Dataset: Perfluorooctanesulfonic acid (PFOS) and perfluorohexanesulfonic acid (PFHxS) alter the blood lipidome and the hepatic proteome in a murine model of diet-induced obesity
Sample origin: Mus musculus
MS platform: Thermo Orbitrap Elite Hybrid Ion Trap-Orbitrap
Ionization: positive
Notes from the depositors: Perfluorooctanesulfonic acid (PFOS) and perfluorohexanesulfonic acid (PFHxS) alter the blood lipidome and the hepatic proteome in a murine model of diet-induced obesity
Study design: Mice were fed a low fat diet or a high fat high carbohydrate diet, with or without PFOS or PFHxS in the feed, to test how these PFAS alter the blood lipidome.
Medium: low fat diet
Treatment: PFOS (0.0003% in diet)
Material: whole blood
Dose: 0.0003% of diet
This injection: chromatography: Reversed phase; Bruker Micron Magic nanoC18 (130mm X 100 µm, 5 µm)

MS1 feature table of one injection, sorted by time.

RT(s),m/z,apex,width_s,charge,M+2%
2898,860.325,1.1e4,66,1,-
2898,790.246,8.9e3,41,-,-
2898,832.293,8.9e3,33,-,-
2898,804.262,8.5e3,33,1,-
2898,788.179,6.8e3,41,-,-
2898,765.154,6.6e3,45,-,-
2906,800.159,6.7e3,41,-,-
2910,791.246,6.5e3,29,-,-
2910,501.630,5.6e3,29,-,-
2910,504.593,5.5e3,29,-,-
2910,817.256,5.5e3,42,-,-
2910,488.082,4.6e3,25,-,-
2915,373.104,2.6e4,165,-,-
2915,360.063,7.9e3,62,-,-
2915,391.109,5.8e3,25,-,-
2915,414.063,5.7e3,25,-,-
2915,384.987,3.5e3,17,-,-
2919,370.121,6.8e3,37,-,-
2935,543.117,5.0e3,32,-,-
2939,649.667,1.3e4,57,-,-
2939,508.083,6.2e3,53,-,-
2939,588.162,6.1e3,95,-,-
2939,694.152,5.8e3,24,-,-
2943,539.541,1.5e4,85,-,-
2943,383.141,1.2e4,57,-,-
2943,1239.569,9.5e3,29,1,-
2943,367.336,7.8e3,49,-,-
2947,421.992,5.7e3,78,-,-
2951,1097.257,2.9e4,107,1,-
2951,736.542,2.2e4,69,-,-
2951,693.153,1.9e4,37,-,-
2951,726.213,1.4e4,56,-,-
2951,1325.899,1.3e4,20,-,-
2951,1026.214,1.2e4,61,-,-
2951,1059.273,9.0e3,28,-,-
2955,471.136,6.2e3,21,-,-
2960,439.203,3.0e4,61,1,-
2960,772.078,6.1e3,58,-,-
2968,507.109,3.1e4,37,-,-
2968,552.331,2.8e4,61,-,-
2972,1334.344,3.0e4,112,1,-
2972,534.970,2.8e4,120,-,-
2972,639.072,2.7e4,124,-,-
2972,1118.282,2.6e4,111,-,-
2972,374.102,2.1e4,48,-,-
2972,491.035,2.0e4,104,-,-
2972,369.352,1.9e4,102,-,-
2972,1337.342,1.9e4,96,-,-
2972,1170.275,1.8e4,76,-,-
2972,877.198,1.7e4,93,-,-
2972,1169.274,1.6e4,77,-,-
2972,567.573,1.5e4,52,-,-
2972,689.196,1.4e4,89,-,-
2972,1044.262,1.4e4,59,-,-
2972,966.295,1.3e4,32,-,-
2972,579.534,1.3e4,73,-,-
2972,493.014,1.3e4,76,-,-
2972,1173.253,1.3e4,45,-,-
2972,552.019,1.2e4,69,-,-
2972,491.089,1.1e4,106,-,-
2972,452.077,9.5e3,32,-,-
2972,478.190,9.0e3,29,-,-
2972,632.633,7.9e3,21,-,-
2972,354.346,7.4e3,21,-,-
2976,547.402,3.1e4,60,1,-
2976,563.110,2.6e4,119,-,-
2976,384.041,1.6e4,88,-,-
2976,609.397,1.5e4,70,-,-
2976,383.331,1.2e4,73,-,-
2976,735.492,1.2e4,49,-,-
2976,641.069,1.0e4,61,-,-
2976,397.117,9.6e3,62,-,-
2976,607.620,9.5e3,48,-,-
2976,875.178,9.1e3,33,-,-
2976,550.058,8.6e3,61,-,-
2976,457.083,7.9e3,25,-,-
2980,401.021,1.9e4,69,-,-
2980,569.384,1.7e4,57,-,-
2980,369.086,1.6e4,69,-,-
2980,459.136,9.9e3,21,-,-
2988,446.356,9.3e3,40,-,-
2991,623.077,1.8e4,80,-,-
2991,535.970,1.2e4,85,-,-
2996,697.059,2.1e4,123,-,-
3000,623.615,2.5e4,70,-,-
3000,593.597,2.2e4,88,-,-
3000,403.963,2.0e4,89,-,-
3000,485.151,1.8e4,55,-,-
3000,403.981,1.5e4,96,-,-
3000,567.050,1.3e4,36,-,-
3000,493.050,1.2e4,85,-,-
3000,404.961,1.2e4,89,-,-
3000,564.110,1.2e4,77,-,-
3000,608.988,1.2e4,96,-,-
3004,401.341,2.9e4,56,-,-
3004,1336.343,2.6e4,92,-,-
3004,549.058,2.5e4,128,-,-
3004,1333.343,2.5e4,107,-,-
3004,475.040,2.4e4,84,-,-
3004,443.105,1.9e4,68,-,-
3004,550.628,1.8e4,51,-,-
3004,504.594,1.7e4,39,-,-
3004,463.131,1.6e4,99,-,-
3004,488.082,1.4e4,47,-,-
3004,414.064,1.4e4,57,-,-
3004,427.924,1.1e4,52,-,-
3008,713.091,3.1e4,91,1,-
3008,731.159,3.0e4,55,-,-
3008,363.022,2.7e4,95,-,-
3008,971.242,2.4e4,83,-,-
3008,787.109,1.9e4,83,-,-
3008,487.076,1.6e4,59,-,-
3008,737.180,1.5e4,95,-,-
3008,507.065,1.5e4,55,-,-
3008,442.011,1.3e4,84,-,-
3008,501.628,1.3e4,39,-,-
3012,593.121,1.6e4,64,-,-
3012,414.057,1.3e4,63,-,-
3016,769.171,2.7e4,43,-,-
3016,786.130,2.4e4,59,1,-
3016,671.152,1.4e4,72,-,-
3016,366.013,9.6e3,59,-,-
3019,670.156,1.7e4,79,-,-
3019,640.072,1.4e4,108,-,-
3023,788.108,1.4e4,79,-,-
3027,1061.229,3.0e4,79,1,75
3027,633.150,2.8e4,82,-,-
3027,763.218,2.6e4,35,-,-
3027,917.162,2.5e4,59,-,-
3027,825.212,2.5e4,63,-,-
3027,839.174,2.4e4,36,-,-
3027,1023.214,2.4e4,83,1,-
3027,928.267,2.2e4,67,-,-
3027,901.210,2.1e4,62,-,-
3027,935.200,2.1e4,62,-,-
3027,710.167,2.0e4,67,-,-
3027,618.119,2.0e4,47,-,-
3027,802.180,2.0e4,66,-,-
3027,610.183,1.3e4,63,-,-
3031,687.182,2.1e4,55,-,-
3031,834.219,2.1e4,59,-,-
3031,493.387,2.0e4,111,-,-
3031,483.076,1.5e4,131,-,-
3031,771.079,1.4e4,50,-,-
3035,647.165,2.7e4,47,-,-
3035,615.193,2.7e4,56,-,-
3035,987.210,2.6e4,43,-,-
3035,563.165,2.3e4,95,-,-
3035,1019.216,2.2e4,55,1,106
3035,689.230,2.0e4,55,-,-
3035,754.617,1.9e4,47,-,-
3035,911.213,1.8e4,74,-,-
3035,551.503,1.6e4,123,-,-
3035,761.205,1.6e4,40,-,-
3035,612.163,1.6e4,47,-,-
3035,715.089,1.4e4,58,-,-
3035,919.158,1.4e4,43,-,-
3039,811.197,1.9e4,67,-,-
3039,661.180,1.8e4,47,-,-
3039,807.571,1.5e4,47,-,-
3039,1071.229,1.5e4,31,-,-
3039,760.202,1.3e4,47,-,-
3043,733.558,2.8e4,64,-,-
3043,812.616,2.5e4,63,-,-
3043,764.641,1.9e4,27,-,-
3043,1072.230,1.7e4,23,-,-
3043,596.222,1.6e4,35,-,-
3047,815.634,2.3e4,56,-,-
3047,1025.216,2.1e4,95,1,-
3047,835.219,1.8e4,43,-,-
3047,790.537,1.6e4,43,-,-
3047,763.604,1.5e4,56,-,-
3047,767.160,1.3e4,24,-,-
3047,616.194,1.3e4,32,-,-
3055,613.200,2.0e4,47,1,-
3055,591.495,1.0e4,24,-,-
3055,559.132,1.0e4,24,-,-
3055,604.175,9.5e3,28,-,-
3059,804.550,2.9e4,51,1,-
3059,813.683,2.7e4,60,1,-
3059,765.527,2.7e4,56,1,-
3059,780.552,2.6e4,60,-,-
3059,785.586,2.6e4,56,-,-
3059,834.600,2.4e4,68,-,-
3059,790.556,2.3e4,56,1,-
3059,811.667,2.2e4,52,-,-
3059,724.528,1.6e4,47,-,-
3059,785.650,1.6e4,60,-,-
3059,744.553,1.5e4,24,-,-
3059,754.535,1.2e4,32,-,-
3063,806.568,2.6e4,51,-,-
3063,738.647,1.3e4,65,-,-
3063,812.540,1.2e4,24,-,-
3063,703.574,1.2e4,57,-,-
3063,768.589,1.1e4,28,-,-
3066,434.082,1.4e4,66,-,-
3066,449.121,1.2e4,24,-,-
3066,517.122,8.6e3,36,-,-
3071,568.339,1.3e4,32,-,-
3071,443.105,1.1e4,61,-,-
3071,647.510,7.2e3,25,-,-
3071,509.105,6.3e3,29,-,-
3071,490.091,6.1e3,25,-,-
3071,623.502,5.9e3,59,-,-
3071,491.089,5.2e3,20,-,-
3075,441.298,5.3e3,29,-,-
3079,373.104,9.3e3,45,-,-
3079,353.267,5.6e3,42,-,-
3079,459.136,4.2e3,37,-,-
3083,542.321,1.1e4,57,-,-
3083,482.324,1.1e4,50,-,-
3083,545.342,9.6e3,64,-,-
3083,360.323,8.7e3,33,-,-
3083,570.545,6.5e3,57,-,-
3083,495.328,5.6e3,42,-,-
3083,361.032,4.5e3,38,-,-
3083,516.305,4.1e3,34,-,-
3083,487.075,3.3e3,30,-,-
3087,381.297,6.8e3,45,-,-
3091,399.080,2.1e4,29,2,-
3091,401.341,4.7e3,42,-,-
3095,369.352,1.2e4,53,1,-
3095,385.178,5.1e3,64,-,-
3095,357.146,5.0e3,103,-,-
3095,464.313,5.0e3,41,-,-
3095,366.373,4.9e3,64,-,-
3095,399.326,2.0e3,28,-,-
3095,702.561,2.0e3,39,-,-
3100,655.314,4.5e3,121,1,-
3100,781.554,4.2e3,35,-,-
3100,391.592,4.2e3,21,2,-
3100,622.513,3.8e3,21,-,-
3100,763.592,3.4e3,17,-,-
3100,571.549,2.5e3,35,-,-
3100,419.038,2.0e3,25,-,-
3100,538.538,1.9e3,35,-,-
3104,391.091,4.5e3,25,-,-
3104,468.309,4.0e3,32,-,-
3104,856.510,3.3e3,21,-,-
3104,546.487,2.5e3,32,-,-
3104,835.663,2.1e3,26,-,-
3104,760.219,1.7e3,34,-,-
3104,832.510,1.6e3,78,-,-
3108,544.339,3.1e4,91,-,-
3108,605.549,1.4e4,116,1,-
3116,439.342,1.5e3,63,-,-
3119,526.328,7.2e3,30,1,-
3119,650.438,1.2e3,96,-,-
3121,631.564,1.2e3,54,-,-
3123,576.506,1.1e3,40,-,-
3123,640.089,1.0e3,48,-,-
3126,361.273,2.2e3,74,-,-
3126,397.107,1.5e3,63,-,-
3126,372.166,1.2e3,17,-,-
3130,403.981,9.7e2,26,-,-
3134,822.561,1.0e3,12,-,-
3140,700.545,1.7e3,70,-,-
3140,607.555,1.3e3,70,-,-
3140,505.348,1.1e3,20,-,-
3142,399.770,2.0e3,69,-,-
3142,365.145,1.5e3,44,-,-
3142,427.390,1.2e3,16,-,-
3142,693.135,1.1e3,32,-,-
3142,401.077,7.9e2,17,-,-
3147,399.080,9.1e3,63,2,-
3147,358.150,1.0e3,55,-,-
3151,471.131,1.9e4,22,1,-
3151,449.149,1.5e4,22,1,-
3151,506.360,5.6e3,63,1,-
3151,418.880,4.3e3,38,-,-
3151,465.250,2.6e3,44,-,-
3151,601.087,2.5e3,23,-,-
3151,493.113,1.9e3,26,-,-
3151,443.929,1.3e3,29,-,-
3151,359.240,1.2e3,95,-,-
3151,803.158,1.1e3,68,-,-
3153,494.324,1.8e4,34,-,-
3153,577.518,1.7e4,74,1,-
3153,387.193,6.7e3,47,1,-
3153,476.313,5.6e3,35,1,-
3153,597.058,3.2e3,65,-,-
3153,504.344,2.4e3,63,-,-
3153,406.172,2.1e3,60,-,-
3153,859.529,2.0e3,97,-,-
3153,460.909,1.2e3,38,-,-
3153,632.391,1.1e3,52,-,-
3153,815.561,1.1e3,73,-,-
3157,489.111,2.4e4,35,1,-
3157,433.153,1.8e4,47,1,-
3157,495.128,1.3e4,42,-,-
3157,507.121,6.6e3,47,1,-
3157,377.091,6.2e3,77,1,-
3157,625.085,2.9e3,45,-,-
3157,912.144,2.8e3,66,-,-
3157,763.593,1.5e3,63,-,-
3162,424.897,4.7e3,65,-,-
3162,530.138,2.9e3,61,-,-
3162,510.108,2.0e3,56,2,-
3162,554.854,1.9e3,51,-,-
3162,603.104,1.9e3,61,-,-
3162,906.257,1.0e3,57,-,-
3162,708.541,9.1e2,42,-,-
3165,392.157,4.4e3,54,-,-
3165,410.167,2.5e3,31,-,-
3165,546.355,2.0e3,78,-,-
3165,630.553,1.5e3,80,-,-
3165,912.523,1.2e3,75,-,-
3165,383.156,1.2e3,63,-,-
3165,420.188,1.1e3,50,-,-
3165,886.548,9.5e2,85,-,-
3167,603.533,1.2e4,98,1,-
3167,496.132,2.4e3,49,-,-
3167,579.524,1.3e3,55,-,-
3167,528.272,1.2e3,19,-,-
3167,599.252,1.1e3,68,-,-
3167,653.549,1.0e3,72,-,-
3169,459.906,9.2e3,55,-,-
3169,628.536,3.4e3,106,-,-
3169,400.579,1.9e3,66,-,-
3171,436.890,4.0e3,59,-,-
3171,475.152,3.6e3,47,-,-
3171,629.550,2.8e3,80,-,-
3171,369.140,1.8e3,51,-,-
3171,568.264,1.6e3,48,-,-
3171,909.545,1.5e3,92,-,-
3171,546.345,1.2e3,20,-,-
3171,387.151,1.1e3,25,-,-
3171,621.300,9.9e2,31,-,-
3171,594.376,9.9e2,59,-,-
3171,547.358,8.9e2,20,-,-
3175,477.916,3.2e3,57,-,-
3175,546.282,3.1e3,77,-,-
3175,748.189,1.3e3,39,-,-
3175,910.236,1.3e3,56,-,-
3175,1189.304,1.0e3,73,-,-
3175,433.182,1.0e3,27,-,-
3178,911.143,4.0e3,72,-,-
3178,500.933,2.6e3,82,-,-
3178,913.142,2.1e3,67,1,-
3178,708.169,1.1e3,51,-,-
3178,869.609,1.1e3,60,-,-
3178,842.154,9.6e2,46,-,-
3178,1056.275,8.7e2,43,-,-
3181,837.547,1.6e3,96,-,-
3181,689.179,1.2e3,105,-,-
3181,728.143,1.1e3,19,-,-
3181,764.607,1.0e3,54,-,-
3181,570.282,1.0e3,35,-,-
3181,666.397,9.8e2,58,-,-
3181,623.316,9.8e2,50,-,-
3181,633.150,8.3e2,43,-,-
3184,502.330,1.1e4,82,1,-
3184,408.909,1.6e3,47,-,-
3184,581.284,1.5e3,37,-,-
3184,580.359,1.2e3,57,-,-
3184,832.511,1.0e3,46,-,-
3184,858.584,9.8e2,58,-,-
3184,1224.343,9.7e2,70,-,-
3187,478.329,1.8e4,63,1,-
3187,610.371,5.1e3,39,1,-
3187,518.321,3.2e3,37,1,-
3187,596.355,2.4e3,39,-,-
3187,672.279,1.8e3,60,-,-
3187,885.545,1.6e3,99,-,-
3187,441.298,1.3e3,24,-,-
3187,485.112,1.2e3,42,-,-
3187,860.532,1.2e3,93,-,-
3187,679.411,1.1e3,46,-,-
3187,858.204,8.4e2,26,-,-
3187,767.464,8.3e2,38,-,-
3189,496.340,2.3e4,40,1,-
3189,822.563,1.2e3,42,-,-
3189,818.256,1.1e3,36,-,-
3189,803.242,1.0e3,51,-,-
3189,817.258,1.0e3,36,-,-
3189,801.582,9.2e2,26,-,-
3189,793.245,8.9e2,21,-,-
3194,702.213,3.1e3,98,-,-
3194,559.303,1.7e3,70,-,-
3197,927.268,1.5e3,51,-,-
3197,704.210,1.3e3,84,-,-
3197,909.237,1.2e3,87,-,-
3197,863.563,1.2e3,65,1,-
3197,887.564,1.1e3,106,-,-
3197,669.155,1.0e3,53,-,-
3197,612.163,8.2e2,68,-,-
3197,563.165,7.7e2,46,-,-
3199,806.206,1.2e3,36,-,-
3199,799.181,1.1e3,96,-,-
3199,761.206,9.7e2,61,-,-
3199,983.258,9.1e2,40,-,-
3201,1223.343,1.4e3,91,-,-
3201,595.881,1.1e3,58,-,-
3201,839.196,9.2e2,46,1,-
3201,1297.362,7.9e2,36,-,-
3203,1150.323,1.3e3,123,-,-
3203,628.195,1.0e3,73,-,-
3203,1008.240,8.1e2,45,-,-
3203,652.382,7.4e2,22,-,-
3206,854.247,1.8e3,78,-,-
